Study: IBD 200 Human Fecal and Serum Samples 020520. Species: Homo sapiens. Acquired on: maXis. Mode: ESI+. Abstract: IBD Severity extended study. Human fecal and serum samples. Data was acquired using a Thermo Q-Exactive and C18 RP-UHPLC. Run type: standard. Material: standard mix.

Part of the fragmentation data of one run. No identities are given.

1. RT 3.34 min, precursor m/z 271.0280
dominant: [92.0482; 108.0424]
major: [156.0089]
minor: [65.0370; 80.0490; 93.0502; 109.0440; 116.0256]

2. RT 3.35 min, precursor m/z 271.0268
dominant: [92.0479; 108.0423]
major: [65.0378]
minor: [80.0481; 93.0508; 109.0459; 110.0579; 116.0247; 156.0086]

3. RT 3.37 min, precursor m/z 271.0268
dominant: [92.0477; 108.0423]
major: [156.0089]
minor: [65.0379; 80.0488; 93.0516; 109.0454; 110.0576; 116.0259]

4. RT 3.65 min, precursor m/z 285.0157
dominant: [92.0482; 108.0425]
major: [156.0083]
minor: [65.0380; 80.0480; 93.0510; 110.0580; 130.0140]
trace: [109.0470]

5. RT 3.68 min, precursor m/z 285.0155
dominant: [92.0479; 108.0424]
major: [156.0086]
minor: [65.0377; 80.0479; 109.0443; 110.0589; 130.0143]

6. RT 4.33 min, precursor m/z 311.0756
dominant: [156.0085; 156.0744; 311.0781]
major: [92.0483; 108.0423; 245.1004]
minor: [154.0589; 155.0666; 157.0764; 218.0201; 230.0786]
trace: [157.0118; 173.0561]

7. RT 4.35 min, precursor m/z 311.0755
dominant: [92.0479; 108.0426; 156.0743]
major: [156.0089]
minor: [65.0376; 125.0559; 141.0513; 154.0584; 155.0652; 173.0560; 245.1009]
trace: [93.0523; 109.0462; 110.0581; 124.0484; 127.0480; 157.0763; 218.0205]

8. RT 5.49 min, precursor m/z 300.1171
dominant: [268.0938]
major: [184.1095; 212.1039]
minor: [213.1110; 269.0989; 286.1079]

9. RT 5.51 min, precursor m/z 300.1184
dominant: [268.0943]
major: [184.1085; 212.1049; 269.0968]
minor: [185.1145; 286.1019]

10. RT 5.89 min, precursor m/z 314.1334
dominant: [268.0947]
minor: [184.1098; 212.1044; 269.0979]

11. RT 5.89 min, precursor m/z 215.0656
dominant: [184.1082; 212.1049]
major: [84.9587; 103.0053]
minor: [56.9657; 84.9940; 121.0162; 130.9997; 154.0639; 185.1162; 213.1069]

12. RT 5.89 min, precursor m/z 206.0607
dominant: [184.1106]
minor: [56.9640; 81.0734; 84.9573; 84.9951; 103.0026; 121.0129; 156.0802; 185.1073; 196.1117]

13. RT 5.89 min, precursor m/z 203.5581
dominant: [184.1096]
minor: [56.9676; 84.9572; 115.9543]

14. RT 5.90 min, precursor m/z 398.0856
dominant: [280.0630; 298.0732; 316.0832; 334.0937]
major: [398.0890]
minor: [268.0953; 281.0660; 299.0774; 317.0871; 328.0815; 335.0981; 336.1186; 337.1235; 370.0625; 388.0660]
trace: [274.0745; 282.0765; 292.0845; 310.0688; 324.0559; 346.0982; 352.1049]

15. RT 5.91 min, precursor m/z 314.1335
dominant: [268.0946]
major: [212.1050]
minor: [184.1100; 269.0981]

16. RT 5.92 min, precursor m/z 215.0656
dominant: [184.1093; 212.1051]
minor: [56.9646; 84.9567; 84.9945; 103.0050; 149.0108; 185.1157; 196.1074; 213.1076]
trace: [82.9795; 141.0593]

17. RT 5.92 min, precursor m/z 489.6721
dominant: [342.1149]
major: [333.1106; 489.6771]
minor: [328.0993; 334.1131; 343.1179]

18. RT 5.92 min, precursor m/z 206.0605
dominant: [184.1106]
minor: [56.9634; 84.9599; 84.9951; 103.0051; 121.0145; 156.0765; 185.1129]
trace: [182.0907]

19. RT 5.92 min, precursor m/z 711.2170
dominant: [398.0895; 416.0994]
major: [417.1050]
minor: [336.1174; 399.0916]
trace: [711.2267]

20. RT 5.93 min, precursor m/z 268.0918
dominant: [184.1095]
major: [212.1050; 268.0938]
minor: [156.0792; 185.1123]

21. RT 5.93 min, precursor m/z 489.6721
dominant: [342.1159]
major: [333.1117]
minor: [319.0989; 328.0999; 343.1182; 489.6746]

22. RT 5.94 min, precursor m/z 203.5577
dominant: [184.1092]
major: [84.9586; 84.9955]
minor: [131.0003]

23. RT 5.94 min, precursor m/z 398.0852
dominant: [280.0621; 298.0731; 316.0827; 334.0950]
major: [317.0886; 335.0977; 398.0879]
minor: [268.0978; 276.0881; 299.0727; 310.0731; 328.0839; 336.1160; 337.1169; 346.0977; 370.0630; 388.0704]
trace: [258.0736; 360.0736; 362.0877; 378.0833]

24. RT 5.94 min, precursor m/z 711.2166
dominant: [398.0884; 416.1016]
major: [336.1216; 417.1036]
minor: [399.1009; 711.2202]
trace: [335.1047]

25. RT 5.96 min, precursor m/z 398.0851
dominant: [280.0615; 298.0710; 316.0858; 334.0930]
major: [281.0652; 336.1179]
minor: [130.9982; 136.9165; 222.9972; 268.0988; 269.1037; 274.0669; 276.0869; 300.0898; 310.0801; 317.0896; 318.0872; 328.0822; 335.0953; 346.0943; 370.0553; 388.0682]
trace: [162.9201; 299.0750]

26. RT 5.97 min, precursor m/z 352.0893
dominant: [268.0948]
major: [298.0744; 334.0954]
minor: [184.1064; 212.1109; 213.1042; 269.1010; 280.0640; 286.1026; 299.0730; 314.0823; 316.0824; 328.0954; 342.0608]

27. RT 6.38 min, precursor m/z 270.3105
dominant: [186.2193; 270.3137]
minor: [184.1061; 187.2229]
trace: [84.9592; 150.9351; 189.9263]

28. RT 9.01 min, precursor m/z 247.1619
dominant: [124.0846]
minor: [83.0609; 107.0588; 125.0867; 148.0852]
trace: [189.1113]

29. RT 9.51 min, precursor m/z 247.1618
dominant: [124.0845]
minor: [66.0338; 107.0584; 125.0888; 148.0855; 165.1066; 194.8640]

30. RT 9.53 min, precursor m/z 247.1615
dominant: [124.0849]
major: [148.0868]
minor: [66.0322; 83.0594; 107.0580; 125.0869]
trace: [165.1069]
